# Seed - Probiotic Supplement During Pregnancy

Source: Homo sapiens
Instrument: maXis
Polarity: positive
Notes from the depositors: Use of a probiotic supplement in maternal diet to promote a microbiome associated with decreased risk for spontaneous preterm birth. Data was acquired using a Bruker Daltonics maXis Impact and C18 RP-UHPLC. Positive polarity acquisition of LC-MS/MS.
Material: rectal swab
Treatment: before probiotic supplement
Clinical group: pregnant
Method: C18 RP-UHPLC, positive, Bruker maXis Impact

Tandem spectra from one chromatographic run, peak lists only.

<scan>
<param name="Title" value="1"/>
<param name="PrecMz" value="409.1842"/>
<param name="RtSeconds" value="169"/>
<Mz>109.0294 391.1957 409.1852</Mz>
<int>3 12 100</int>
</scan>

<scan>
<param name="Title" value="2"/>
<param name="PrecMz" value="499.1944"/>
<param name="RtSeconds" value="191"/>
<Mz>181.0490 187.0757 205.0855 207.1081 233.0773 261.1138 295.1553 303.1202 438.2442 496.2417 497.1231 497.1816 497.2433 499.1943</Mz>
<int>8 8 17 11 6 7 6 5 11 33 5 8 16 100</int>
</scan>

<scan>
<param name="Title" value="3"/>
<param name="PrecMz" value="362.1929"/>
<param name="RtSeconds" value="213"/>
<Mz>161.0695 227.0581 243.1027 245.0716 249.1144 263.0820 360.1572 362.1924</Mz>
<int>11 21 12 26 14 18 11 100</int>
</scan>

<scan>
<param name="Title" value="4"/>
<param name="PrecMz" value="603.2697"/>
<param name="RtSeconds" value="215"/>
<Mz>181.0516 209.0484 211.1694 227.0603 228.0671 233.0760 245.0715 246.0741 255.0869 263.0820 264.0864 265.0856 291.1189 305.1386 307.1537 323.1399 337.1045 365.1398 395.2059 396.2076 411.1675 412.1736 415.1650 416.1695 417.1674 433.1776 440.1529 441.1490</Mz>
<int>2 3 2 38 3 7 55 7 1 42 4 1 3 2 5 1 2 3 12 5 2 2 100 17 3 2 2 2</int>
</scan>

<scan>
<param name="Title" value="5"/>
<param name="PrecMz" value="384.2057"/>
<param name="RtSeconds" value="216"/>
<Mz>89.0624 133.0887 149.0605 177.1137 193.0666 199.0985 278.1058 361.1866 365.1983 381.1929 381.6974 382.1926 384.2043</Mz>
<int>2 4 3 2 2 5 2 2 2 2 3 5 100</int>
</scan>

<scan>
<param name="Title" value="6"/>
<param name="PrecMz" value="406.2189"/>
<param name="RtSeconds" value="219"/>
<Mz>87.0446 89.0611 105.0349 133.0882 163.1203 196.0843 233.0700 240.1164 277.1004 359.1229 391.2144 392.2110 403.2077 403.7082 404.2114 406.2178</Mz>
<int>1 2 1 1 1 1 2 1 1 1 1 1 2 3 2 100</int>
</scan>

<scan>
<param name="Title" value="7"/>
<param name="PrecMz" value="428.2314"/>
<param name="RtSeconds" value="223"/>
<Mz>89.0620 125.0972 133.0872 135.0831 173.0796 177.1138 189.0449 196.0874 207.0584 213.1224 218.0997 232.0721 233.0742 251.0871 277.0935 425.2207 425.7254 426.7236 428.2315</Mz>
<int>1 1 1 1 1 1 1 1 1 1 1 2 2 1 1 3 3 1 100</int>
</scan>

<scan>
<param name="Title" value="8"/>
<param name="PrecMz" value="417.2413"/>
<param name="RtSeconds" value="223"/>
<Mz>89.0614 131.0722 133.0875 144.0784 167.0765 177.1137 178.1166 221.1391 233.0793 275.0820 391.1993</Mz>
<int>65 10 100 13 14 36 15 24 14 10 12</int>
</scan>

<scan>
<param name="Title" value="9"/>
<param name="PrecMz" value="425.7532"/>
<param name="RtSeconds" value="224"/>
<Mz>181.0488 232.0746 233.0706 240.1181 405.2022 423.1962 423.2408 424.2204 424.2491</Mz>
<int>23 100 40 22 24 32 44 20 23</int>
</scan>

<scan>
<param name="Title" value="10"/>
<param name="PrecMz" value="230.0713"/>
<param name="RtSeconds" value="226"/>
<Mz>77.0408 93.0025 95.0513 100.9931 105.0354 106.0385 117.0025 119.0031 143.0034 145.0190 147.9856 149.0614 150.0645 160.9926 161.9960 163.0286 164.9861 165.9951 179.0031 179.9767 180.0069 181.0402 184.0070 197.0143 198.0174 202.0159 215.0241 216.0284</Mz>
<int>13 2 4 9 95 7 7 3 1 10 12 34 4 100 7 6 2 13 75 2 8 2 6 56 5 3 25 1</int>
</scan>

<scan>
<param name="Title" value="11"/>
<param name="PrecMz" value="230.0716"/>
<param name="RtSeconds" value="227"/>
<Mz>77.0405 81.0356 93.0044 95.0520 98.9768 100.9930 105.0036 105.0359 106.0396 117.0032 119.0028 145.0188 147.9851 149.0604 150.0646 160.9929 161.9948 163.0303 165.9949 166.9956 179.0031 180.0065 181.0387 184.0064 197.0134 198.0186 202.0153 215.0244</Mz>
<int>8 2 3 5 2 6 2 100 6 10 4 7 13 21 3 80 5 4 7 2 62 5 2 6 51 4 3 27</int>
</scan>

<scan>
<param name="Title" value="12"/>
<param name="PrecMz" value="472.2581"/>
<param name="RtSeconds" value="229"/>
<Mz>89.0579 133.0876 144.0780 177.1136 196.0879 233.0791 234.0817 261.1107 262.1200 263.1266 264.1340 265.1415 299.0603 447.2347 469.2487 469.7452 470.7542 472.2576</Mz>
<int>1 2 1 1 2 9 1 7 2 4 1 3 1 1 5 3 1 100</int>
</scan>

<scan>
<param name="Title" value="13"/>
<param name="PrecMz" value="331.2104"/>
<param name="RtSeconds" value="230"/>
<Mz>107.0536 137.0989 149.0596 329.1952 331.2098</Mz>
<int>2 2 4 14 100</int>
</scan>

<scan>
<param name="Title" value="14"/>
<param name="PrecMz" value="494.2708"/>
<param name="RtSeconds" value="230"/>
<Mz>89.0623 133.0889 144.0788 221.1413 267.0559 277.0992 283.1542 491.2653 491.7686 492.2608 494.2699</Mz>
<int>1 1 1 1 1 1 1 2 2 1 100</int>
</scan>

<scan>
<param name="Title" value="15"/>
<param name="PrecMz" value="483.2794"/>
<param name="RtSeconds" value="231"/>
<Mz>89.0621 133.0879 134.0901 144.0795 160.9952 166.0904 177.1143 199.0959 221.1422 233.0796 275.0948 277.1096 437.2341 480.2447 481.2701</Mz>
<int>70 100 10 30 8 13 45 7 13 12 5 23 7 9 13</int>
</scan>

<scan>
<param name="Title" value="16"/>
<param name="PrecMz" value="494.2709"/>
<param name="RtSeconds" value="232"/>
<Mz>133.0862 160.9935 179.0046 233.0779 285.0671 303.0331 491.2566 491.7689 492.2611 494.2693</Mz>
<int>1 2 2 5 1 1 2 3 3 100</int>
</scan>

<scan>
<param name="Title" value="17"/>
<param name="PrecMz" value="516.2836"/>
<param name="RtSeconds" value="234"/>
<Mz>89.0631 123.0473 123.0849 127.0426 133.0896 163.0391 221.1163 233.0794 305.1373 306.1395 307.1511 333.0636 334.0653 337.1028 513.2740 513.7747 514.2787 516.2837</Mz>
<int>1 1 1 1 1 1 1 2 5 1 1 3 1 2 2 2 1 100</int>
</scan>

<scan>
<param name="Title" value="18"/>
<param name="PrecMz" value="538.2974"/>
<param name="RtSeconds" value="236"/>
<Mz>89.0620 133.0876 144.0787 233.0841 277.1037 333.0665 477.2451 535.2898 535.7913 536.2949 538.2966</Mz>
<int>1 1 1 1 2 1 1 2 1 1 100</int>
</scan>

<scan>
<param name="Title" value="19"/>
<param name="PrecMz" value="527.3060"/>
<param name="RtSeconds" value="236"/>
<Mz>87.0472 89.0618 107.0510 131.0874 133.0872 144.0795 163.0413 166.0902 177.1143 221.1381 233.0802 271.0568 277.1049 278.1093 283.1812 355.1245 435.2235 437.2299 524.7856 525.2991</Mz>
<int>7 42 7 6 58 14 6 17 38 17 11 5 100 8 9 6 5 8 6 10</int>
</scan>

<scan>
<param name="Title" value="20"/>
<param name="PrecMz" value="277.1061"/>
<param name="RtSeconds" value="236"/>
<Mz>107.0501 121.0668 133.0686 145.0696 146.1038 147.0793 155.0411 161.0956 173.0499 183.0764 277.1057</Mz>
<int>19 2 7 3 2 3 2 2 2 2 100</int>
</scan>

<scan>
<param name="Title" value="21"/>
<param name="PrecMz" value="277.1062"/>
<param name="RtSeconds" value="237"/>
<Mz>105.0697 107.0516 117.0719 121.0658 133.0670 137.0568 145.0667 147.0825 155.0394 159.0800 161.0989 191.0633 209.0728 225.0453 277.1045</Mz>
<int>4 15 3 4 16 3 5 8 3 4 5 3 4 3 100</int>
</scan>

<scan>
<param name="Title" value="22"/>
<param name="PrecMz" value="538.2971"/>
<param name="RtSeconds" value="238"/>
<Mz>73.0305 73.9556 80.0563 87.0467 89.0619 102.0701 113.0600 124.0824 133.0875 155.1011 177.1136 325.1308 535.3101 538.2952</Mz>
<int>6 4 8 5 48 23 4 14 51 5 11 11 4 100</int>
</scan>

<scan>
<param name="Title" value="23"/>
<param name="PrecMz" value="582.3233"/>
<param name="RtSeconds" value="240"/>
<Mz>89.0620 133.0868 144.0806 177.1153 365.1343 579.3111 579.8147 580.3036 582.3224</Mz>
<int>1 1 1 1 1 1 1 1 100</int>
</scan>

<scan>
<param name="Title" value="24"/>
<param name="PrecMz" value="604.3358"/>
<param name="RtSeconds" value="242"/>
<Mz>89.0605 133.0880 144.0773 601.3242 601.8183 604.3357</Mz>
<int>1 1 1 2 1 100</int>
</scan>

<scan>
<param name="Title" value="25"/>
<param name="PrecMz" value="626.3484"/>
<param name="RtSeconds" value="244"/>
<Mz>89.0612 133.0877 144.0788 166.0916 217.0823 349.9649 393.9700 394.9737 395.9704 414.9814 416.9720 456.9904 475.9940 477.0004 477.9918 478.9929 540.0071 541.0075 542.0154 558.0179 559.0250 622.0261 623.0317 623.3371 623.8397 624.0326 624.3456 626.3481</Mz>
<int>1 1 1 1 1 1 1 1 1 1 1 1 1 1 1 1 2 6 2 1 2 1 50 2 1 14 1 100</int>
</scan>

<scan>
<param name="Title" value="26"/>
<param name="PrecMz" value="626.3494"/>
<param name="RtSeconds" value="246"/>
<Mz>80.0571 89.0628 102.0710 133.0876 155.1014 177.1140 269.9379 289.9430 331.9568 351.9575 393.9719 394.9773 415.9781 456.9838 458.9859 476.9955 477.9955 478.9956 479.9944 540.0000 541.0082 542.0124 559.0193 622.0298 623.0313 624.0329 626.3484</Mz>
<int>1 6 2 7 3 2 1 1 1 1 1 1 1 1 1 2 2 4 2 2 10 2 4 5 100 28 21</int>
</scan>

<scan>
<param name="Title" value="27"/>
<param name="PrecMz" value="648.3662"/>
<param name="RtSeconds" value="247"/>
<Mz>80.0576 87.0473 89.0618 102.0695 133.0882 155.1061 177.1146 233.0800 335.1860 337.1110 349.2084 351.2325 645.3531 645.8564 648.3657</Mz>
<int>2 2 9 6 14 2 4 5 2 9 2 2 2 2 100</int>
</scan>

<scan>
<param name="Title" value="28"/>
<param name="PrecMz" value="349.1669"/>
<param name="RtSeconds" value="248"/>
<Mz>105.0365 107.0526 107.0900 149.0641 153.0931 207.1000 207.1395 333.2093 349.1687</Mz>
<int>9 23 8 9 7 14 15 8 100</int>
</scan>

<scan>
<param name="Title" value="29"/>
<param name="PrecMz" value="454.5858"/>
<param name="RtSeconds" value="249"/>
<Mz>73.0320 80.0560 89.0618 102.0704 131.0748 133.0894 139.0800 175.1003 177.0599 177.1156 221.1390 223.0093 233.0823 237.0213 260.0125 367.0757 435.2805 436.2876 437.2306 451.2746 452.2498</Mz>
<int>37 21 100 22 23 56 19 18 20 30 27 18 23 19 24 18 45 21 22 43 67</int>
</scan>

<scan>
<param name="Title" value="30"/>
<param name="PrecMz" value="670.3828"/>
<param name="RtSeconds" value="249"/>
<Mz>89.0622 102.0706 124.0850 133.0887 134.0916 151.0433 155.1039 177.1145 283.0931 295.1297 315.1003 331.0999 333.1132 353.1968 354.1174 354.2039 357.1132 358.1418 359.1325 361.1681 375.1302 377.1374 622.0291 667.3342 670.3828</Mz>
<int>24 11 6 27 5 4 4 9 7 4 9 4 14 7 5 6 17 5 11 12 13 7 10 8 100</int>
</scan>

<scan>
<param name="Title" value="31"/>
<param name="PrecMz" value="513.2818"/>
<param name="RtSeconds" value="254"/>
<Mz>89.0598 133.0861 163.0395 166.0896 217.0833 233.0738 277.1045 511.2710 511.3198 511.6105 513.2795</Mz>
<int>6 6 4 5 5 6 5 18 5 11 100</int>
</scan>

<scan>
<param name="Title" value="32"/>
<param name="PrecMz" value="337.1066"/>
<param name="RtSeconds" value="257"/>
<Mz>71.0518 160.9935 179.0005 293.1111 320.1855 335.1343 335.1842 337.1031</Mz>
<int>2 1 1 2 3 2 100 12</int>
</scan>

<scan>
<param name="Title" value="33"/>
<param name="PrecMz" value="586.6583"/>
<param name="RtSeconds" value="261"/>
<Mz>89.0627 102.0648 124.0811 133.0871 134.0915 144.0796 166.0917 177.1132 199.0974 215.1309 221.1385 243.1173 277.1013 325.0824 335.1824 481.2701 558.0187 583.2803 584.6415 584.9820 586.6585</Mz>
<int>18 4 4 34 6 7 5 17 5 5 5 5 5 6 8 4 5 4 11 4 100</int>
</scan>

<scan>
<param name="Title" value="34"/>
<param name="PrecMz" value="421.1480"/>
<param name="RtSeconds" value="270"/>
<Mz>147.0452 157.0831 305.0993 333.0905 419.2421 421.1478</Mz>
<int>5 1 4 2 10 100</int>
</scan>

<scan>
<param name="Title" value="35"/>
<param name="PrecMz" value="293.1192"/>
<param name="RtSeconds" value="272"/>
<Mz>91.0572 105.0337 107.0516 109.0691 115.0567 117.0713 118.0441 119.0515 131.0495 132.0582 144.0633 145.0669 146.0734 149.0660 155.0604 160.9871 165.0707 167.0870 179.0025 197.0114 205.1030 235.0784 251.1078 252.1117 253.1139</Mz>
<int>3 2 17 2 8 8 2 5 3 2 3 12 9 2 4 3 3 2 7 3 3 3 100 18 4</int>
</scan>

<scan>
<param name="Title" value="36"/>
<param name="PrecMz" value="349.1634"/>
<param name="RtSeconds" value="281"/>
<Mz>105.0384 149.0979 160.9917 229.0720 233.0816 234.0841 251.1068 267.1307 331.1871 347.1478 349.1631</Mz>
<int>2 2 5 3 17 4 2 3 3 13 100</int>
</scan>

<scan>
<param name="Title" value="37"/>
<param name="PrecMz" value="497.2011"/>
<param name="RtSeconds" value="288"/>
<Mz>259.0953 260.0986 261.1100 262.1158 377.1599 437.1814 497.2015</Mz>
<int>100 14 14 2 2 3 4</int>
</scan>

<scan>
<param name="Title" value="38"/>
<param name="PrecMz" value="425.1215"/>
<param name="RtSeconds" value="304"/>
<Mz>105.0345 113.0620 131.0844 163.0770 233.0790 423.2307 425.1226</Mz>
<int>11 3 2 15 5 4 100</int>
</scan>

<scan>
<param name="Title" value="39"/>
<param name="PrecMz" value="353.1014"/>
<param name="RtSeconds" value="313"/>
<Mz>179.0013 297.0503 351.2151 353.1012</Mz>
<int>5 5 20 100</int>
</scan>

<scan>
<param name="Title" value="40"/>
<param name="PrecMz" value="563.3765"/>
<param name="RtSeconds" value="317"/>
<Mz>165.0871 235.1322 308.1982 561.3409 563.3763</Mz>
<int>1 1 1 7 100</int>
</scan>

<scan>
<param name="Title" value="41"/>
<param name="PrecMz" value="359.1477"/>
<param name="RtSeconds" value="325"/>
<Mz>149.0617 359.1480</Mz>
<int>5 100</int>
</scan>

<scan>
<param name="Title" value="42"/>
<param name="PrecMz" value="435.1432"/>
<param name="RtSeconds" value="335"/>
<Mz>243.0653 432.2448 433.2596 435.1426</Mz>
<int>6 5 38 100</int>
</scan>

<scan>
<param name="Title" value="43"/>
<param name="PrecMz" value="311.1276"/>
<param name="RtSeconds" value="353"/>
<Mz>81.0727 91.0563 105.0361 142.9401 144.9341 149.0595 151.1164 294.2809 311.1276</Mz>
<int>11 7 11 100 7 9 8 6 29</int>
</scan>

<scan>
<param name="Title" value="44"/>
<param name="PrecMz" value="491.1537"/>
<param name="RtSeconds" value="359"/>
<Mz>77.0407 105.0353 106.0386 149.0612 150.0646 160.9927 179.0030 197.0135 215.0244 249.0446 267.0552 268.0583 273.0779 285.0661 327.0552 334.0968 335.0997 336.0943 345.0654 353.0710 371.0814 372.0847 389.0915 390.0937 475.1071 476.1100 477.1122 479.1009</Mz>
<int>1 55 5 84 9 14 11 9 5 9 10 1 3 5 3 100 11 2 4 3 23 5 7 2 53 15 3 1</int>
</scan>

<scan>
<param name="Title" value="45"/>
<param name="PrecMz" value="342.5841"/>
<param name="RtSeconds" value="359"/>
<Mz>77.0408 81.0357 95.0508 105.0353 106.0385 149.0611 150.0650 150.9864 164.9655 177.0016 182.9755 194.9753 195.0125 195.9784 196.9542 200.9855 204.9712 208.9563 212.9865 220.9902 221.9933 239.0004 240.0035 263.0227 265.0158 266.0177 267.0178 283.0267</Mz>
<int>4 4 2 100 8 67 7 2 2 7 6 10 2 2 3 2 7 2 13 13 2 13 2 2 14 2 2 12</int>
</scan>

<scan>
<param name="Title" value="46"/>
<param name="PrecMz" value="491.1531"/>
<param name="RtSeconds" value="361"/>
<Mz>105.0352 106.0380 149.0612 150.0652 160.9922 179.0029 197.0143 215.0223 249.0454 267.0542 285.0652 326.1637 327.0533 334.0967 335.0997 335.1707 336.0921 337.2072 345.0651 353.0707 355.2154 371.0813 372.0844 373.2269 389.0926 475.1059 476.1102 477.1116</Mz>
<int>62 4 94 8 11 10 9 5 9 11 6 5 3 100 10 3 3 4 5 3 6 21 4 5 6 49 13 3</int>
</scan>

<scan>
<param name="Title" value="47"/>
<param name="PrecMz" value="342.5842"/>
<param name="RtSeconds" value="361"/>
<Mz>77.0413 81.0370 95.0507 105.0350 106.0381 123.0123 141.0214 149.0611 150.0642 160.9926 163.0757 177.0022 179.0041 182.9769 194.9740 195.0109 196.9557 197.0125 204.9733 212.9853 215.0215 220.9893 239.0014 265.0161 283.0258 284.0298 337.2068 340.2550</Mz>
<int>5 5 2 81 12 3 4 100 13 12 6 2 6 4 4 2 3 9 4 7 4 8 9 9 5 2 8 7</int>
</scan>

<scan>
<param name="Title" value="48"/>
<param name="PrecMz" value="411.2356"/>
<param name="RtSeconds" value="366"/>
<Mz>111.0843 133.0664 149.0592 245.1548 411.2353</Mz>
<int>6 24 23 6 100</int>
</scan>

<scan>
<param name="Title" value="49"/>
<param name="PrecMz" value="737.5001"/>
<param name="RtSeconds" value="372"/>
<Mz>157.1026 337.1045 421.1989 494.2330 614.2708 674.2943 675.2945 734.3154 735.3216 735.4711 737.4995</Mz>
<int>1 1 1 1 1 1 1 3 1 1 100</int>
</scan>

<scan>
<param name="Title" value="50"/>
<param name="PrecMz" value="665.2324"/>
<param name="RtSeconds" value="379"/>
<Mz>335.1256 336.1352 337.1046 338.1071 339.1110 351.1203 352.1236 353.1280 661.8848 663.4240</Mz>
<int>5 1 84 16 2 100 25 3 1 1</int>
</scan>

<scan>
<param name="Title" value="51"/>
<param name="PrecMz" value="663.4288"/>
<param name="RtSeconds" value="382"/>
<Mz>149.0612 203.0549 277.2170 278.0825 293.1777 311.1883 337.1075 345.1800 346.1844 347.1845 351.1209 357.1464 457.1255 486.3410 539.1888 660.3673 661.3157 661.3898 663.4257</Mz>
<int>2 1 1 1 1 1 4 14 7 1 3 4 1 1 2 1 2 7 100</int>
</scan>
